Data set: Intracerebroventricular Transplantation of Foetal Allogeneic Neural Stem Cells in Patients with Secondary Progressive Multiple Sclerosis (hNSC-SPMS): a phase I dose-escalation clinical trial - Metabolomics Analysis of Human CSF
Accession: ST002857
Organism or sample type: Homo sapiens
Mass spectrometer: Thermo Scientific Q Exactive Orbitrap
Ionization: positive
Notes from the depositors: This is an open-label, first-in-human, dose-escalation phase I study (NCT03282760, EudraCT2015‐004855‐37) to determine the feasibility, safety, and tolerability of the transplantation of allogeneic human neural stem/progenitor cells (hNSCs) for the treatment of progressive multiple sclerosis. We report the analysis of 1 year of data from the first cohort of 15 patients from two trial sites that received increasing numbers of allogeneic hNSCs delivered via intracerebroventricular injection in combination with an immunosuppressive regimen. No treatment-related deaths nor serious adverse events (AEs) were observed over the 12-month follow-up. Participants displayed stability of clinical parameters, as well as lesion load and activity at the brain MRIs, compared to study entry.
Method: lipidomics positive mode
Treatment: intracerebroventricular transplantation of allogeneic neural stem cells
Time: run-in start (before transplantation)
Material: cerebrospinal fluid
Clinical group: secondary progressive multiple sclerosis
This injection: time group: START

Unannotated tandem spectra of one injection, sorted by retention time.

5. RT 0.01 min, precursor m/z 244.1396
101.0093 <11%>
119.0192 <97%>
124.0243 <4%>
137.0296 <60%>
142.0349 <71%>
143.0561 <4%>
160.0453 <36%>
161.0658 <100%>
179.0396 <5%>
179.0764 <87%>
184.0824 <5%>

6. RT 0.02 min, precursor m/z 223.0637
70.0663 <29%>
88.9626 <34%>
112.1338 <34%>
155.0915 <31%>
185.2177 <34%>
205.1350 <68%>
223.0638 <100%>

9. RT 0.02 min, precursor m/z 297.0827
121.9872 <55%>
228.2438 <54%>
281.0533 <57%>
283.0317 <100%>

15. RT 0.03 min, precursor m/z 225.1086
101.0087 <8%>
114.0920 <3%>
119.0192 <64%>
124.0247 <5%>
137.0295 <38%>
142.0350 <100%>
160.0455 <45%>
161.0659 <34%>
179.0762 <29%>
184.0813 <3%>
207.1488 <4%>

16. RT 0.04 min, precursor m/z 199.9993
87.9878 <4%>
98.9761 <41%>
114.9830 <24%>
116.9862 <65%>
119.9569 <4%>
132.9931 <23%>
134.9965 <67%>
135.0498 <6%>
135.9565 <5%>
140.1073 <6%>
153.0070 <25%>
153.9668 <32%>
158.0127 <5%>
158.9725 <22%>
171.9782 <6%>
176.9831 <100%>
179.9189 <4%>
194.9951 <7%>

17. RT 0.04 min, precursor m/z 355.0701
91.0581 <100%>
160.8140 <21%>
181.0952 <25%>
182.0730 <21%>
285.0105 <38%>

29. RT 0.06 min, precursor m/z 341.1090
61.0822 <14%>
65.0561 <14%>
82.8875 <14%>
184.8259 <15%>
281.7210 <18%>
292.7989 <23%>
299.0620 <100%>

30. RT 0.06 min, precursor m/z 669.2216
57.0647 <72%>
59.0613 <100%>
235.2823 <85%>
292.9420 <89%>
328.7891 <91%>
385.9193 <96%>
416.4052 <97%>
434.7665 <95%>

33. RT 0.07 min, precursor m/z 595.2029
52.9166 <52%>
59.0612 <87%>
67.0098 <72%>
90.9302 <60%>
113.0679 <64%>
143.8284 <69%>
510.2064 <100%>

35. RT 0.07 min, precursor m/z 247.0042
94.8683 <25%>
104.9930 <100%>
124.0869 <62%>
195.8968 <26%>

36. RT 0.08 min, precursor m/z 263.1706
75.0358 <12%>
104.9928 <25%>
119.0193 <86%>
129.9386 <13%>
137.0295 <40%>
161.0660 <70%>
179.0564 <13%>
179.0603 <16%>
179.0765 <100%>

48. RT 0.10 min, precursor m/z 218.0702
115.8490 <47%>
116.9863 <81%>
134.9968 <100%>
175.9852 <84%>

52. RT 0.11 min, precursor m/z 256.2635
97.0741 <57%>
128.9675 <56%>
131.1294 <61%>
137.1660 <65%>
138.9598 <58%>
256.2618 <100%>

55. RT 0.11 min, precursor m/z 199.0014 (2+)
70.6285 <7%>
91.0794 <7%>
96.8461 <7%>
98.9760 <16%>
116.9722 <44%>
116.9860 <12%>
131.9956 <23%>
134.9963 <17%>
148.3458 <7%>
157.9756 <12%>
175.9852 <100%>

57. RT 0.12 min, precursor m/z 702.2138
86.0820 <75%>
91.0583 <100%>
94.1113 <82%>
117.8519 <79%>
130.8676 <81%>
210.7963 <99%>
351.0380 <89%>

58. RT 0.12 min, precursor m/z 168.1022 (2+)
85.5919 <11%>
86.0974 <14%>
95.1508 <14%>
109.0653 <90%>
125.1082 <14%>
126.0917 <63%>
151.0760 <16%>
168.1021 <100%>

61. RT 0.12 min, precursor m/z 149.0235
136.8978 <19%>
149.0235 <100%>

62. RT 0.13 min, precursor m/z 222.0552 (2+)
55.1653 <5%>
60.1975 <6%>
77.2505 <6%>
98.9759 <61%>
107.1863 <7%>
116.9861 <96%>
120.0857 <8%>
125.8540 <8%>
134.9966 <100%>
135.0329 <8%>
140.0016 <10%>
153.0072 <22%>
158.0125 <49%>
166.1335 <6%>
176.0224 <15%>
182.1151 <7%>
231.9743 <6%>

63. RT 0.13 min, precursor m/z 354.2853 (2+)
58.8942 <29%>
71.8595 <29%>
73.3906 <32%>
103.0754 <100%>
110.6014 <33%>
111.7567 <36%>
135.2999 <37%>
182.4193 <32%>
191.7507 <30%>
340.9162 <41%>
360.6410 <34%>

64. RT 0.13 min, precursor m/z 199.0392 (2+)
50.9357 <5%>
51.7820 <5%>
52.1746 <5%>
52.4503 <6%>
55.3797 <7%>
56.4930 <6%>
61.5764 <6%>
68.4736 <6%>
87.3803 <7%>
98.9761 <13%>
116.9721 <46%>
116.9855 <15%>
131.9954 <24%>
134.9962 <13%>
135.0334 <9%>
142.2277 <7%>
145.9862 <7%>
147.4584 <7%>
149.3727 <7%>
157.9746 <11%>
175.9852 <100%>
175.9994 <14%>

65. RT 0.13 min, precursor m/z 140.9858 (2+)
56.7374 <26%>
57.0671 <32%>
58.0660 <38%>
76.9526 <32%>
78.5170 <32%>
84.0815 <38%>
84.7915 <36%>
117.9701 <100%>
123.0915 <46%>
130.0278 <37%>
147.1758 <34%>
151.5129 <32%>

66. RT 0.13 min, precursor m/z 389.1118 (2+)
50.5540 <68%>
82.3681 <84%>
100.0413 <91%>
140.4258 <88%>
196.0371 <92%>
233.3700 <99%>
370.7658 <100%>
398.3103 <94%>

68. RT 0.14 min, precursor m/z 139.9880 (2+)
56.9657 <12%>
59.1257 <6%>
65.3117 <6%>
70.0661 <11%>
72.0821 <6%>
74.0353 <7%>
75.9233 <6%>
83.6716 <8%>
94.3516 <6%>
95.6107 <6%>
98.9758 <63%>
116.9723 <30%>
116.9860 <79%>
120.3011 <8%>
134.9965 <100%>
153.0073 <21%>

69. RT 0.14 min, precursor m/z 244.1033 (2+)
83.4651 <2%>
92.1553 <3%>
93.9981 <2%>
99.2526 <3%>
101.0091 <7%>
104.2010 <3%>
112.0779 <2%>
119.0192 <100%>
122.4553 <3%>
124.0252 <4%>
137.0295 <61%>
142.0349 <72%>
143.0561 <4%>
160.0455 <32%>
161.0291 <4%>
161.0660 <88%>
179.0392 <6%>
179.0763 <77%>
184.0819 <6%>
226.9701 <3%>

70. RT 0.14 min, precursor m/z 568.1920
55.9294 <71%>
61.0604 <76%>
120.1554 <81%>
238.9091 <81%>
243.2860 <100%>
269.2366 <84%>

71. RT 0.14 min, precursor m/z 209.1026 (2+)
69.8702 <12%>
83.8106 <11%>
88.5493 <12%>
135.0806 <100%>
138.9918 <17%>
149.0235 <43%>
149.1528 <13%>
153.2072 <11%>
154.6294 <13%>
167.0555 <96%>

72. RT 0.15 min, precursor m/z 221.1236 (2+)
64.3894 <79%>
81.5643 <83%>
83.0495 <99%>
92.9149 <91%>
101.4537 <99%>
104.2267 <96%>
110.2376 <96%>
119.0998 <100%>
185.7067 <85%>
189.7420 <99%>
230.3313 <91%>

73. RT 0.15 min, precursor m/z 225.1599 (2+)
101.0090 <6%>
114.0920 <4%>
119.0192 <62%>
124.0244 <4%>
132.4944 <2%>
137.0296 <45%>
142.0350 <100%>
160.0455 <47%>
161.0660 <41%>
165.0518 <3%>
179.0763 <32%>
207.1499 <4%>
225.1606 <2%>
227.0396 <3%>
239.2418 <2%>

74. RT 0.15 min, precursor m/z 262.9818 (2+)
57.1911 <10%>
60.1941 <11%>
61.6019 <12%>
87.4700 <11%>
104.9927 <22%>
119.0193 <73%>
137.0296 <45%>
161.0401 <14%>
161.0662 <100%>
176.5407 <13%>
179.0762 <97%>

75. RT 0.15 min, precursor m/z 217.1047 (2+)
51.2174 <21%>
55.6873 <18%>
58.3043 <21%>
62.3320 <21%>
74.0080 <22%>
75.5691 <24%>
83.0443 <23%>
92.6504 <22%>
96.4444 <24%>
152.9386 <58%>
174.3852 <23%>
217.1043 <100%>

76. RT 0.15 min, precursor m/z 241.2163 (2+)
60.6100 <4%>
88.1472 <4%>
91.0126 <4%>
98.9759 <87%>
114.9833 <7%>
116.9863 <98%>
134.9965 <100%>
140.0020 <12%>
153.0071 <20%>
153.9673 <8%>
158.0124 <59%>
158.9727 <18%>
176.0230 <16%>
176.9832 <52%>
177.0439 <10%>
179.6832 <5%>
223.0640 <6%>
225.0430 <26%>
259.3770 <5%>

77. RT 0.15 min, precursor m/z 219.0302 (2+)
55.5373 <29%>
59.0132 <26%>
61.0890 <26%>
78.4156 <33%>
78.5450 <32%>
98.9759 <94%>
108.7576 <29%>
112.2717 <28%>
112.8413 <27%>
116.9862 <100%>
131.4073 <28%>
134.9968 <85%>
144.0779 <32%>
153.9669 <49%>
154.9357 <56%>
172.9458 <57%>
176.9829 <93%>

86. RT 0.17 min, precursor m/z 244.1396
203.0526 <100%>

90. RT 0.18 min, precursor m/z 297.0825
62.9825 <73%>
80.9485 <92%>
96.9222 <83%>
132.9874 <100%>
162.9980 <79%>
181.0085 <95%>
255.1765 <27%>
283.0306 <47%>

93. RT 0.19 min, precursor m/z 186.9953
104.9928 <100%>

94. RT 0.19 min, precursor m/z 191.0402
62.9826 <3%>
173.0297 <13%>
191.0402 <100%>

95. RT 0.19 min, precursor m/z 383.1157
203.0526 <100%>

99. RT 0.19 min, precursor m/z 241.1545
62.0214 <1%>
62.9826 <17%>
80.9486 <5%>
82.9455 <4%>
98.9195 <10%>
100.9173 <2%>
116.9860 <3%>
223.0642 <2%>
225.0429 <5%>
238.1773 <2%>
241.1545 <100%>

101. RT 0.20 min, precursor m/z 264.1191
72.9712 <3%>
80.9485 <100%>
82.9456 <92%>
104.9927 <25%>
132.0770 <21%>
140.9036 <4%>
140.9149 <4%>
149.8378 <3%>
164.9207 <8%>
204.0556 <6%>
225.0433 <8%>
264.1185 <10%>

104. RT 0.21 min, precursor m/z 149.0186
62.9826 <100%>
101.1300 <3%>
149.0184 <28%>

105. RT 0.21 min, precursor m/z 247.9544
61.9967 <3%>
80.9486 <4%>
82.9456 <100%>
103.9156 <4%>
104.9928 <39%>
105.9961 <33%>
148.9829 <4%>
205.9462 <3%>

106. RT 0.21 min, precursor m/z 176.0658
60.0566 <2%>
62.9825 <4%>
86.9935 <10%>
96.9744 <3%>
134.0190 <45%>
135.0029 <54%>
143.8140 <3%>
158.0300 <6%>
176.0658 <100%>

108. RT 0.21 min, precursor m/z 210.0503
60.1852 <5%>
60.4485 <7%>
63.1528 <5%>
64.8246 <6%>
87.3851 <5%>
210.0502 <100%>

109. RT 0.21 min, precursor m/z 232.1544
80.9486 <3%>
85.0290 <9%>
95.1247 <2%>
115.9058 <2%>
166.9964 <2%>
173.0304 <6%>
191.0403 <100%>
191.0765 <4%>
232.1537 <5%>

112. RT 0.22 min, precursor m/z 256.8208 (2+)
80.9486 <100%>
82.9456 <33%>
138.9065 <6%>
140.9035 <6%>

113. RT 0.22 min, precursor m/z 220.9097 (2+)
80.9486 <100%>
104.9927 <9%>

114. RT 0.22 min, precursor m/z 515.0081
80.9484 <5%>
104.9927 <77%>
128.9537 <22%>
186.9953 <100%>
268.9983 <42%>

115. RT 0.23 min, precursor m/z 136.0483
115.1207 <1%>
136.0482 <100%>

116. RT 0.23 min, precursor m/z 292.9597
128.9536 <100%>

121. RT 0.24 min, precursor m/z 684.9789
74.0364 <25%>
80.9487 <71%>
81.8761 <22%>
82.9455 <31%>
96.9220 <38%>
98.9199 <27%>
104.9926 <83%>
128.9537 <100%>
135.0029 <71%>
157.8147 <31%>
186.9946 <59%>
202.9425 <32%>
220.7504 <28%>
244.9532 <46%>
246.9514 <33%>
299.0070 <37%>
423.2541 <30%>
512.2764 <31%>

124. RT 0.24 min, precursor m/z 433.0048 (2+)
80.9486 <12%>
82.9456 <5%>
104.9927 <100%>
128.9536 <10%>
186.9954 <64%>
198.8622 <3%>
268.9985 <7%>
